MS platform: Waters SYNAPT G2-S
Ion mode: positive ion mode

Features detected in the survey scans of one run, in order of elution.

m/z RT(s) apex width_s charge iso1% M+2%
121.110 671 1.2e3 121 - - -
283.210 671 1.1e3 17 - - -
279.217 671 9.4e2 29 - - -
263.221 671 8.4e2 46 - - -
358.397 671 8.4e2 14 - - -
193.174 671 8.2e2 60 - - -
245.210 671 4.9e2 33 - - -
400.196 673 1.3e3 90 - - -
257.175 673 9.1e2 20 - - -
259.226 673 8.8e2 16 - - -
381.218 673 8.6e2 60 - - -
223.131 673 7.5e2 19 - - -
326.242 673 6.9e2 25 - - -
536.295 676 9.1e2 37 - - -
367.275 676 6.5e2 16 - - -
207.049 676 5.6e2 25 - - -
341.198 678 1.2e3 20 - - -
253.200 678 1.2e3 22 - - -
369.272 678 1.0e3 43 - - -
165.016 678 9.1e2 74 - - -
320.255 678 8.7e2 29 - - -
351.224 678 8.3e2 16 - - -
269.268 678 7.4e2 31 - - -
173.146 678 5.1e2 16 - - -
155.156 678 5.0e2 35 - - -
454.410 678 4.8e2 14 - - -
111.089 678 4.4e2 17 - - -
339.278 680 1.0e3 25 - - -
210.100 680 5.7e2 20 - - -
351.241 680 5.3e2 23 - - -
299.224 680 5.1e2 27 - - -
77.011 680 4.3e2 52 - - -
270.336 682 1.4e3 14 - - -
262.131 682 9.7e2 22 - - -
236.187 682 8.1e2 22 - - -
225.025 682 6.7e2 55 - - -
317.236 682 5.6e2 39 - - -
470.409 682 4.9e2 14 - - -
271.138 684 9.8e2 16 - - -
252.037 684 7.8e2 53 - - -
259.189 684 5.8e2 37 - - -
242.112 684 4.9e2 19 - - -
377.211 686 1.5e3 48 - - -
473.199 686 1.3e3 39 - - -
433.202 686 1.2e3 27 - - -
169.029 686 1.2e3 62 - - -
514.436 686 7.3e2 60 - - -
436.380 686 6.7e2 46 - - -
283.248 686 5.3e2 14 - - -
321.242 686 4.8e2 17 - - -
428.408 690 1.5e3 14 - - -
89.066 690 1.1e3 18 - - -
239.220 690 1.1e3 146 - - -
267.217 690 9.9e2 41 - - -
199.148 690 9.1e2 14 - - -
489.173 692 1.5e3 39 - - -
138.019 692 1.5e3 53 - - -
211.008 692 1.4e3 74 - - -
393.241 692 1.3e3 68 - - -
321.288 692 1.3e3 8 - - -
219.228 692 1.2e3 88 - - -
211.185 692 1.2e3 29 - - -
321.350 692 1.2e3 21 - - -
417.236 692 1.1e3 49 - - -
427.316 692 9.9e2 25 - - -
383.271 692 9.6e2 16 - - -
748.601 692 9.1e2 22 - - -
218.172 692 8.4e2 35 - - -
281.234 692 6.5e2 19 - - -
159.074 692 6.5e2 19 - - -
261.205 692 6.4e2 25 - - -
285.207 692 6.1e2 19 - - -
321.247 692 5.7e2 29 - - -
152.074 692 5.6e2 16 - - -
343.213 692 5.1e2 22 - - -
122.973 692 5.0e2 16 - - -
120.098 692 4.3e2 18 - - -
289.239 694 1.2e3 8 - - -
171.162 694 1.0e3 53 - - -
398.243 694 9.1e2 31 - - -
335.245 694 9.0e2 49 - - -
369.291 694 8.9e2 37 - - -
346.304 694 8.5e2 62 - - -
138.999 694 7.4e2 53 - - -
111.125 694 6.6e2 33 - - -
385.234 694 5.6e2 31 - - -
273.099 694 5.5e2 33 - - -
273.207 694 5.4e2 18 - - -
284.139 694 5.3e2 16 - - -
468.425 694 5.2e2 21 - - -
383.340 696 1.4e3 27 - - -
165.052 696 1.4e3 80 - - -
704.572 696 1.3e3 18 - - -
214.059 696 1.2e3 22 - - -
241.054 696 7.9e2 49 - - -
327.042 696 6.8e2 23 - - -
127.121 696 5.2e2 14 - - -
375.230 698 1.6e3 23 - - -
660.542 698 1.3e3 33 - - -
423.364 698 1.3e3 12 - - -
